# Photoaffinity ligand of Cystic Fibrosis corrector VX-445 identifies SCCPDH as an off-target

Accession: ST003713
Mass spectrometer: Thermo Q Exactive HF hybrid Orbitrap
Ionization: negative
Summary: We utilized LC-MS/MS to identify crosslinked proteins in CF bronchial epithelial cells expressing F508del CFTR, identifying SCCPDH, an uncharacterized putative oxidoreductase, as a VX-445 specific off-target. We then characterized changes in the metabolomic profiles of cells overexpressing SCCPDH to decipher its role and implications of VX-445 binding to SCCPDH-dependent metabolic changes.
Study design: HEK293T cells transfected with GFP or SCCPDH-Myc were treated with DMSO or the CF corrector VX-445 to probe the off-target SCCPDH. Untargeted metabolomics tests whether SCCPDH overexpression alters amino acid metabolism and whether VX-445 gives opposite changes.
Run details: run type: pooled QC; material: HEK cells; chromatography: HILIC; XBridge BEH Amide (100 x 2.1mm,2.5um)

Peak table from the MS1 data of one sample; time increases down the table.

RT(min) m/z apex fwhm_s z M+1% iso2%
7.32 337.034 7.8e4 7 - - -
7.32 259.979 6.9e4 6 1 24 -
7.32 478.074 5.1e4 7 - - -
7.32 256.985 4.0e4 7 - - -
7.32 468.119 3.6e4 7 - - -
7.32 147.029 2.3e4 6 - - -
7.33 327.079 8.6e4 8 - - -
7.33 237.109 6.8e4 4 1 13 -
7.33 304.079 5.8e4 4 - - -
7.33 159.077 3.9e4 4 - - -
7.33 267.010 3.5e4 13 - - -
7.33 273.017 3.4e4 12 - - -
7.33 130.992 3.3e4 20 - - -
7.33 367.004 2.3e4 13 - - -
7.33 223.020 2.2e4 11 - - -
7.33 186.934 2.2e4 13 - - -
7.33 251.918 2.1e4 10 - - -
7.33 238.010 7.1e4 9 - - -
7.33 400.131 6.0e4 6 - - -
7.33 216.028 4.4e4 7 - - -
7.33 119.047 4.0e4 4 - - -
7.33 329.002 3.6e4 5 - - -
7.33 290.021 3.5e4 6 - - -
7.33 401.005 2.9e4 13 - - -
7.33 127.000 2.6e4 12 - - -
7.33 188.942 2.3e4 12 - - -
7.33 381.019 2.1e4 14 - - -
7.33 399.010 2.1e4 16 - - -
7.34 135.029 2.3e5 1 - - -
7.34 207.947 7.1e4 10 - - -
7.34 291.007 5.2e4 13 - - -
7.34 245.095 5.1e4 4 - - -
7.34 243.924 4.6e4 11 - - -
7.34 209.004 3.6e4 12 - - -
7.34 304.984 3.5e4 6 - - -
7.34 317.007 3.0e4 14 - - -
7.34 128.996 3.0e4 10 - - -
7.34 299.016 2.9e4 13 - - -
7.34 215.949 2.7e4 4 - - -
7.34 387.026 2.5e4 13 - - -
7.34 379.050 2.5e4 3 - - -
7.34 154.992 2.4e4 13 - - -
7.34 180.989 2.4e4 14 - - -
7.34 301.012 2.4e4 13 - - -
7.34 447.028 2.4e4 14 - - -
7.34 334.998 2.1e4 8 - - -
7.34 173.093 1.7e5 3 1 8 -
7.34 390.871 4.0e4 13 - - -
7.34 355.020 3.3e4 14 - - -
7.34 403.021 2.9e4 8 - - -
7.34 252.994 2.9e4 13 - - -
7.34 319.002 2.8e4 15 - - -
7.34 275.065 2.2e4 7 - - -
7.35 245.921 3.5e4 11 - - -
7.35 96.970 1.7e5 7 - - -
7.36 177.033 5.9e4 5 - - -
7.36 178.006 2.3e4 10 - - -
7.36 92.996 9.4e4 15 - - -
7.36 389.006 3.1e4 10 - - -
7.36 308.998 3.0e4 19 - - -
7.36 903.466 5.2e4 6 - - -
7.36 463.023 2.1e4 14 - - -
7.37 239.077 4.9e4 5 - - -
7.37 142.050 2.6e4 6 - - -
7.37 161.064 2.2e4 5 - - -
7.37 176.998 3.6e4 13 - - -
7.37 203.103 3.2e4 7 - - -
7.38 358.136 1.7e5 5 1 15 -
7.38 903.968 4.7e4 6 2 71 -
7.38 149.045 2.3e4 9 - - -
7.38 353.070 2.1e4 4 - - -
7.39 351.009 3.2e4 16 - - -
7.39 302.073 1.1e5 5 1 11 -
7.40 275.054 1.9e5 5 1 8 28
7.40 254.026 2.6e4 7 - - -
7.40 186.038 1.6e5 6 1 6 -
7.41 135.029 2.3e5 8 - - -
7.42 153.000 2.2e4 12 - - -
7.42 170.990 2.3e5 13 - - -
7.42 89.024 2.0e5 18 - - -
7.42 74.025 1.9e5 3 - - -
7.42 243.099 1.1e5 4 1 11 -
7.42 260.958 9.1e4 4 - - -
7.42 217.975 4.5e4 13 - - -
7.42 220.988 3.1e4 13 - - -
7.43 232.932 7.3e4 13 - - -
7.43 235.003 3.8e4 14 - - -
7.43 229.937 3.5e4 12 - - -
7.43 115.003 4.8e4 12 - - -
7.43 249.019 2.2e4 10 - - -
7.43 187.941 1.6e5 13 - - -
7.43 128.996 2.7e4 4 - - -
7.43 216.087 2.6e4 7 - - -
7.44 134.017 3.5e4 11 - - -
7.44 136.861 2.3e4 28 - - -
7.44 190.018 5.8e4 5 1 14 -
7.44 217.013 2.4e4 12 - - -
7.44 129.959 2.3e4 6 - - -
7.45 138.984 1.0e5 9 - - -
7.45 112.040 6.1e4 5 - - -
7.45 285.001 2.8e4 13 - - -
7.45 232.935 2.8e4 12 - - -
7.45 188.981 2.8e4 14 - - -
7.45 349.013 2.5e4 14 - - -
7.46 364.027 2.6e4 8 - - -
7.46 219.955 8.4e4 7 - - -
7.46 303.055 5.0e4 7 - - -
7.46 248.982 2.2e4 5 - - -
7.46 347.075 3.2e4 4 - - -
7.47 410.032 5.1e4 9 - - -
7.47 110.024 3.1e4 8 - - -
7.47 374.094 3.4e4 4 - - -
7.47 462.004 2.5e4 12 - - -
7.48 240.051 5.4e4 7 - - -
7.48 321.049 4.8e4 6 - - -
7.48 441.969 2.4e4 9 - - -
7.50 663.115 2.1e4 7 1 31 -
7.51 440.021 2.9e4 13 - - -
7.53 194.012 2.6e4 5 - - -
7.53 290.088 4.0e4 6 1 14 -
7.57 211.001 3.2e4 4 - - -
7.60 106.041 4.8e4 3 - - -
7.61 229.083 2.3e4 5 - - -
7.65 164.956 2.4e4 12 - - -
7.68 162.839 5.5e4 10 - - -
7.68 160.841 5.4e4 10 - - -
7.71 455.102 2.4e4 3 - - -
7.72 387.115 1.2e5 4 1 13 -
7.72 341.109 3.4e4 5 - - -
7.72 404.105 5.4e4 4 - - -
7.72 377.086 4.8e4 4 1 15 35
7.74 213.049 1.2e5 3 1 8 -
7.74 230.039 4.6e4 3 - - -
7.74 244.987 3.0e4 5 - - -
7.74 203.020 2.8e4 3 - - -
7.74 381.100 2.8e4 3 - - -
7.74 487.178 7.8e4 3 1 18 -
7.74 381.027 2.7e4 2 - - -
7.74 164.038 2.7e4 4 - - -
7.74 391.056 2.6e4 3 - - -
7.75 481.164 2.7e4 3 - - -
7.75 313.113 1.7e5 3 1 10 -
7.75 265.021 5.3e4 3 - - -
7.75 331.995 4.8e4 3 - - -
7.75 491.120 4.6e4 2 - - -
7.75 285.990 3.0e4 3 - - -
7.75 96.970 1.6e5 18 - - -
7.75 291.131 5.8e4 2 1 12 -
7.75 109.040 4.8e4 11 - - -
7.75 243.039 2.7e4 3 - - -
7.76 135.029 1.1e5 7 - - -
7.76 201.088 2.5e4 4 - - -
7.77 138.984 1.7e5 2 - - -
7.77 314.097 1.5e5 3 1 13 -
7.77 336.079 6.6e4 2 - - -
7.77 514.086 3.0e4 2 - - -
7.77 346.034 9.4e4 4 1 11 -
7.77 488.162 6.2e4 3 1 19 -
7.77 231.023 3.1e4 3 - - -
7.77 292.115 2.4e4 3 - - -
7.78 101.072 2.7e4 4 - - -
7.78 89.024 1.6e5 10 - - -
7.79 89.024 1.9e5 8 - - -
7.79 132.867 1.6e5 2 - - -
7.79 115.003 3.8e4 15 - - -
7.79 287.987 2.7e4 10 - - -
7.79 515.070 2.8e4 4 - - -
7.79 94.995 4.8e4 3 - - -
7.79 267.010 3.2e4 11 - - -
7.79 153.000 3.0e4 9 - - -
7.79 349.013 2.7e4 9 - - -
7.79 280.020 2.1e4 7 - - -
7.79 511.079 2.1e4 7 - - -
7.80 202.997 5.4e4 11 - - -
7.80 185.006 4.1e4 8 - - -
7.80 145.065 2.1e4 4 - - -
7.80 252.994 3.2e4 10 - - -
7.81 331.055 2.6e4 6 - - -
7.81 266.005 1.1e5 8 - - -
7.81 506.098 4.7e4 6 - - -
7.81 129.018 4.3e4 7 - - -
7.81 220.987 3.7e4 9 - - -
7.81 338.026 3.0e4 7 - - -
7.82 96.969 1.9e5 2 - - -
7.82 321.066 7.5e4 7 1 12 -
7.82 244.023 6.8e4 6 - - -
7.82 94.995 5.9e4 16 - - -
7.82 452.171 3.1e4 5 - - -
7.82 367.004 2.5e4 10 - - -
7.82 431.016 2.3e4 11 - - -
7.82 463.022 2.2e4 6 - - -
7.82 337.063 2.3e5 8 - - -
7.82 170.990 9.5e4 9 - - -
7.82 516.054 5.5e4 6 - - -
7.82 316.044 3.2e4 6 - - -
7.82 240.051 2.6e4 5 - - -
7.82 346.010 2.5e4 6 - - -
7.82 293.099 1.2e5 6 1 16 -
7.82 420.199 5.1e4 4 - - -
7.82 484.116 4.4e4 5 1 22 -
7.82 317.007 3.3e4 7 - - -
7.83 96.970 2.1e5 3 - - -
7.83 331.046 4.9e4 6 - - -
7.83 435.040 4.3e4 7 - - -
7.83 371.001 2.9e4 7 - - -
7.83 381.019 2.4e4 11 - - -
7.83 334.997 2.2e4 9 - - -
7.83 353.028 2.2e4 7 - - -
7.83 217.013 2.2e4 6 - - -
7.83 538.036 5.3e4 6 1 29 17
7.83 235.003 4.2e4 9 - - -
7.83 390.870 3.2e4 18 1 33 -
7.84 369.000 1.1e5 8 - - -
7.84 245.971 5.7e4 11 - - -
7.84 228.996 3.0e4 7 - - -
7.84 297.942 2.9e4 5 - - -
7.84 444.995 2.3e4 6 - - -
7.84 146.049 1.2e5 3 - - -
7.84 466.977 3.7e4 8 - - -
7.84 285.000 3.6e4 9 - - -
7.84 338.066 2.9e4 8 - - -
7.84 399.010 2.2e4 15 - - -
7.85 168.990 1.4e5 6 - - -
7.85 214.033 4.3e4 12 - - -
7.85 74.025 3.5e4 5 - - -
7.85 90.010 5.9e4 149 - - -
7.85 232.932 3.5e4 15 - - -
7.85 146.051 3.1e4 5 - - -
7.85 299.016 2.2e4 8 - - -
7.86 78.959 9.2e4 25 - - -
7.86 187.941 5.8e4 18 - - -
7.86 359.045 4.9e4 8 - - -
7.86 188.981 3.1e4 10 - - -
7.86 101.024 2.7e4 37 - - -
7.86 286.974 1.2e5 8 - - -
7.86 191.019 3.7e4 10 - - -
7.86 343.995 2.3e4 6 - - -
7.87 132.867 1.8e5 5 - - -
7.87 436.060 2.5e4 4 - - -
7.88 168.027 6.5e4 12 - - -
7.88 414.078 6.8e4 4 1 14 -
7.89 106.041 6.8e4 1 - - -
7.89 231.023 3.4e4 6 - - -
7.89 96.970 1.6e5 20 - - -
7.90 235.942 2.3e4 6 - - -
7.90 273.071 2.1e4 4 - - -
7.90 963.988 2.1e4 6 2 70 -
7.91 236.015 3.2e4 16 - - -
7.92 89.024 1.7e5 3 - - -
7.92 132.867 2.0e5 3 - - -
7.92 243.027 2.1e4 6 - - -
7.93 403.149 5.5e4 5 1 20 -
7.94 354.073 3.1e4 6 - - -
7.95 132.867 2.1e5 3 - - -
7.96 217.083 3.3e4 4 - - -
7.96 113.035 3.3e4 5 - - -
7.96 242.080 2.3e5 5 1 8 -
7.96 131.045 2.2e5 4 1 4 -
7.96 370.088 3.8e4 6 - - -
7.97 106.041 5.9e4 1 - - -
7.99 89.024 1.6e5 16 1 4 -
7.99 102.056 1.1e5 4 - - -
8.01 195.008 6.1e4 4 - - -
8.06 160.841 4.7e4 11 - - -
8.06 162.839 4.3e4 11 - - -
8.10 383.115 4.6e4 6 1 16 -
8.11 131.082 1.0e5 5 - - -
8.11 174.088 8.6e4 5 1 8 -
8.11 146.938 8.5e4 54 - - -
8.14 129.975 2.1e4 10 - - -
8.14 146.965 6.3e4 10 - - -
8.15 164.956 2.1e4 12 - - -
8.18 238.994 2.6e4 5 - - -
8.19 146.045 2.0e5 6 - - -
8.19 282.036 4.2e4 3 - - -
8.20 386.062 3.6e4 3 - - -
8.20 343.020 3.3e4 9 - - -
8.21 500.072 3.1e4 7 - - -
8.21 543.115 2.9e4 2 - - -
8.22 686.143 2.9e4 6 - - -
8.23 521.133 1.8e5 4 1 19 5
8.23 96.969 1.3e5 2 - - -
8.23 228.996 2.4e4 3 - - -
8.25 942.228 2.6e4 4 - - -
8.26 138.984 1.4e5 3 - - -
8.26 334.997 3.1e4 12 - - -
8.26 228.996 2.8e4 2 - - -
8.27 331.022 2.3e4 9 - - -
8.27 231.931 2.3e5 15 - - -
8.27 381.019 3.1e4 8 - - -
8.27 201.001 2.3e4 8 - - -
8.28 187.941 6.1e4 15 - - -
8.28 920.247 2.6e4 4 - - -
8.28 225.054 2.4e4 2 - - -
8.28 272.089 1.8e5 7 - - -
8.28 635.143 1.5e5 7 1 21 10
8.28 299.016 3.6e4 9 - - -
8.29 307.074 1.3e5 7 - - -
8.29 667.081 6.9e4 6 - - -
8.29 447.004 5.8e4 4 1 22 -
8.29 367.003 4.1e4 7 - - -
8.29 278.993 2.1e4 5 - - -
8.29 228.996 3.4e4 4 - - -
8.29 431.016 2.6e4 12 - - -
8.29 495.029 2.2e4 7 - - -
8.29 185.006 3.9e4 10 - - -
8.29 232.932 3.5e4 14 - - -
8.29 390.029 2.9e4 6 - - -
8.29 309.084 2.5e4 6 - - -
8.29 228.099 2.2e4 3 - - -
8.30 404.053 1.2e5 6 - - -
8.30 153.000 7.3e4 7 - - -
8.30 76.521 5.6e4 7 - - -
8.30 235.003 5.1e4 10 - - -
8.30 115.003 4.5e4 10 - - -
8.30 254.078 2.5e4 7 - - -
8.30 273.092 2.3e4 5 - - -
8.30 668.084 2.2e4 6 1 67 -
8.30 76.521 1.0e5 7 - - -
8.30 254.990 2.3e4 9 - - -
8.30 354.994 2.2e4 5 - - -
8.31 302.052 2.0e5 6 - - -
8.31 476.075 5.1e4 5 - - -
8.31 288.066 4.4e4 7 - - -
8.31 399.010 3.7e4 4 - - -
8.31 657.125 3.7e4 4 - - -
8.31 88.988 3.3e4 3 - - -
8.31 131.045 2.9e4 4 - - -
8.31 311.000 2.8e4 5 - - -
8.31 463.023 2.7e4 9 - - -
8.31 210.088 2.1e4 3 - - -
8.31 128.034 2.2e5 3 1 10 6
8.31 308.081 1.6e5 7 - - -
8.31 249.055 7.2e4 3 - - -
8.31 689.063 5.7e4 4 1 22 32
8.31 700.157 4.3e4 3 - - -
8.31 252.994 3.9e4 11 - - -
8.31 128.996 2.5e4 13 - - -
8.31 666.073 2.2e4 3 - - -
8.32 138.984 2.3e5 7 - - -
8.32 351.070 1.4e5 4 - - -
8.32 359.996 1.4e5 6 - - -
8.32 87.009 9.8e4 5 - - -
8.32 291.049 8.4e4 4 - - -
8.32 94.995 5.5e4 8 - - -
8.32 168.981 4.1e4 4 - - -
8.32 396.046 3.9e4 4 - - -
8.32 166.974 3.6e4 4 - - -
8.32 249.019 3.1e4 7 - - -
8.32 110.024 2.9e4 5 - - -
8.32 427.983 2.8e4 6 - - -
8.32 217.013 2.7e4 6 - - -
8.32 303.083 2.6e4 5 - - -
8.32 89.024 1.8e5 7 - - -
8.32 277.033 1.4e5 4 - - -
8.32 167.997 8.2e4 4 - - -
8.32 110.984 6.9e4 4 - - -
8.32 267.010 4.9e4 10 - - -
8.32 374.114 4.6e4 4 - - -
8.32 285.001 4.5e4 11 - - -
8.32 339.008 3.7e4 3 - - -
8.32 390.870 3.5e4 10 - - -
8.32 333.002 2.5e4 4 - - -
8.32 217.029 2.1e5 2 - - -
8.32 102.056 9.6e4 5 - - -
8.32 191.019 8.6e4 9 - - -
8.32 168.990 8.0e4 4 - - -
8.32 572.258 6.9e4 4 1 44 -
8.32 125.024 5.2e4 4 - - -
8.32 273.979 4.3e4 5 - - -
8.32 220.988 4.0e4 12 - - -
8.32 349.013 3.9e4 9 - - -
8.32 317.007 3.9e4 12 - - -
8.32 330.054 3.8e4 5 - - -
8.32 145.061 3.7e4 3 - - -
8.32 303.055 3.1e4 5 - - -
8.32 94.005 2.5e4 382 - - -
8.32 363.029 2.4e4 6 - - -
8.32 302.991 2.3e4 8 - - -
8.32 459.010 2.2e4 3 - - -
8.32 307.002 2.2e4 6 - - -
8.32 449.007 2.1e4 5 - - -
8.33 653.141 2.3e5 4 1 26 -
8.33 367.105 8.8e4 4 1 22 -
8.33 175.072 8.5e4 4 - - -
8.33 135.029 7.9e4 7 - - -
8.33 240.051 3.9e4 6 - - -
8.33 426.036 3.1e4 7 - - -
8.33 247.093 2.8e4 5 - - -
8.33 387.026 2.4e4 4 - - -
8.33 311.169 2.3e4 3 - - -
8.33 451.002 2.2e4 4 - - -
8.33 106.041 5.2e4 1 - - -
8.33 141.019 3.2e4 5 - - -
8.33 99.009 3.0e4 6 - - -
8.33 448.017 2.4e4 3 - - -
8.33 159.077 2.1e4 3 - - -
8.34 418.183 1.4e5 4 1 24 -
8.34 116.928 7.9e4 6 - - -
8.34 146.987 3.2e4 11 - - -
